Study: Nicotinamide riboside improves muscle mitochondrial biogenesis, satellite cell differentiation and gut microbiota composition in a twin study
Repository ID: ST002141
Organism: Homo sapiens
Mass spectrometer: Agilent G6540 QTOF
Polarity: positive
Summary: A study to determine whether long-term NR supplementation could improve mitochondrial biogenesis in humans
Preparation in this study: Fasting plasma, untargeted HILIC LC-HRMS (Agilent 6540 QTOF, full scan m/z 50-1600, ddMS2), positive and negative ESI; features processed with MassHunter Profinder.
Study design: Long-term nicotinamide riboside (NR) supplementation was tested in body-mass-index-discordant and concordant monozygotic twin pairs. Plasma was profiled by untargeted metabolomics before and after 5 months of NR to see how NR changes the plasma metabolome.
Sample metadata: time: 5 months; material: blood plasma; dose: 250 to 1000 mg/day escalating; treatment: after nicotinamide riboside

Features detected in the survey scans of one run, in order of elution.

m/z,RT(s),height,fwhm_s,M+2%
299.139,137,1.4e3,5,-
302.195,137,8.7e2,5,-
454.373,137,5.9e2,5,-
408.179,137,4.7e2,7,-
301.119,138,5.4e2,4,-
759.573,139,4.6e2,32,-
142.097,139,6.5e2,11,-
195.148,140,6.3e2,8,-
111.055,140,4.3e2,9,-
156.112,140,4.2e2,5,-
310.166,141,7.6e2,5,-
226.181,141,6.8e2,10,-
158.067,141,5.5e2,11,-
760.581,141,4.9e2,35,-
243.207,141,4.8e2,4,-
151.096,141,2.2e3,96,-
181.169,141,4.1e2,16,-
336.315,142,1.1e3,42,-
213.197,142,5.1e2,8,-
359.121,142,5.1e2,6,-
309.295,142,5.0e2,11,-
256.176,142,4.6e2,15,-
521.273,143,6.1e2,5,-
208.170,143,5.4e2,3,-
498.399,144,6.1e2,11,-
172.097,144,5.9e2,5,-
199.180,144,5.1e2,11,-
384.347,144,1.5e3,36,-
155.081,144,4.1e2,11,-
237.232,145,6.6e2,11,-
203.064,145,6.6e2,42,-
170.125,145,6.2e2,3,-
679.510,145,4.5e2,21,-
136.050,145,4.2e2,18,-
398.373,145,4.0e2,11,-
276.196,146,1.2e3,45,-
181.134,146,6.5e2,4,-
702.537,146,6.4e2,85,-
317.148,146,6.2e2,5,-
365.344,146,6.0e2,7,-
572.456,146,4.0e2,9,-
178.159,146,3.9e2,2,-
146.117,147,1.7e3,4,-
290.283,147,4.2e2,5,-
266.171,147,4.0e2,6,-
377.144,148,1.6e3,4,-
399.127,148,8.5e2,2,-
326.144,148,7.8e2,4,-
541.450,148,6.2e2,54,-
223.217,148,5.1e2,7,-
426.367,148,3.9e2,6,-
208.136,148,3.9e2,5,-
675.675,148,5.3e2,3,-
111.092,149,8.0e2,6,-
344.229,149,4.0e2,7,-
664.457,150,1.2e3,67,-
158.117,150,7.7e2,7,-
158.964,150,6.5e2,9,-
153.138,150,5.6e2,13,-
142.098,150,4.4e2,8,-
448.306,150,7.4e2,4,-
538.538,150,5.7e2,24,-
372.346,150,4.5e2,8,-
272.234,150,4.4e2,4,-
210.159,151,7.8e2,10,-
363.310,151,7.1e2,43,-
172.097,151,5.4e2,4,-
453.341,151,4.7e2,4,-
156.113,151,4.6e2,15,-
294.253,151,4.3e2,6,-
283.176,151,4.0e2,5,-
498.401,151,3.8e2,7,-
488.298,152,8.5e2,5,-
171.149,152,6.0e2,10,-
430.296,152,4.9e2,4,-
218.076,152,4.4e2,6,-
422.345,152,4.3e2,16,-
340.351,152,3.9e2,17,-
312.154,152,5.8e2,7,-
206.190,152,4.7e2,9,-
466.313,152,4.3e2,5,-
443.226,153,7.8e2,4,-
226.179,153,7.3e2,5,-
381.340,153,5.8e2,18,-
347.315,153,5.6e2,39,-
272.233,153,4.7e2,13,-
178.160,153,4.2e2,6,-
372.276,153,5.3e2,3,-
260.151,154,1.3e3,5,-
114.128,154,6.5e2,4,-
386.124,154,5.6e2,8,-
158.068,154,5.1e2,10,-
287.101,154,4.4e2,9,-
157.134,155,6.9e2,9,-
351.331,155,5.7e2,28,-
243.208,155,5.5e2,12,-
213.197,155,5.1e2,26,-
289.291,155,5.1e2,17,-
290.285,155,4.2e2,7,-
227.172,155,1.1e3,10,-
